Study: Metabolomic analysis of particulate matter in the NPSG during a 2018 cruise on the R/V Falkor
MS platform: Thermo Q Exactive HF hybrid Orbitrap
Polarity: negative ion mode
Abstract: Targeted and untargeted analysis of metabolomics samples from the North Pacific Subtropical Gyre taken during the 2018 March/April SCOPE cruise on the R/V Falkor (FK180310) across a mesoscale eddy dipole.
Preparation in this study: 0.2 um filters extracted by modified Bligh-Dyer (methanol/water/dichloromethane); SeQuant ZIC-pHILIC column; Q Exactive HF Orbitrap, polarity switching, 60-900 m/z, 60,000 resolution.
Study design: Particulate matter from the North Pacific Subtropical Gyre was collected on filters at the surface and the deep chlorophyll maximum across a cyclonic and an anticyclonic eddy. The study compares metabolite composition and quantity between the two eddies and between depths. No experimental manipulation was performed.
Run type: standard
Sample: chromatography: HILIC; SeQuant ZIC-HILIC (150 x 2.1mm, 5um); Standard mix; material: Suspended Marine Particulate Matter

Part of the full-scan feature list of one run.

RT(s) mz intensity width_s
825 137.035 2.4e5 11
825 203.093 1.3e5 21
826 98.024 2.2e5 14
826 146.035 1.6e5 5
826 96.008 1.5e5 16
826 210.059 1.4e5 8
827 123.901 1.7e5 15
828 176.932 2.1e5 5
828 99.044 1.3e5 11
829 60.870 6.0e5 14
830 60.967 2.7e5 8
831 103.998 4.4e5 25
831 82.040 4.2e5 5
831 97.009 4.2e5 9
831 96.909 2.7e5 9
831 435.802 2.3e5 4
832 95.983 7.7e5 8
833 318.857 6.7e5 12
833 338.831 4.5e5 19
833 91.021 3.1e5 12
833 97.047 2.8e5 15
834 434.815 6.9e5 9
834 414.829 4.1e5 13
834 257.878 3.1e5 26
834 274.888 3.1e5 29
834 510.799 2.5e5 8
834 625.794 2.5e5 6
835 218.905 2.7e5 9
836 95.951 4.4e5 16
836 198.919 4.3e5 15
837 131.035 6.5e5 6
837 130.040 6.1e5 7
837 436.798 4.2e5 15
837 81.952 3.8e5 14
837 96.888 3.1e5 12
837 60.957 3.1e5 44
837 413.833 2.8e5 8
837 548.747 2.7e5 9
838 195.931 5.7e5 25
838 332.838 5.3e5 13
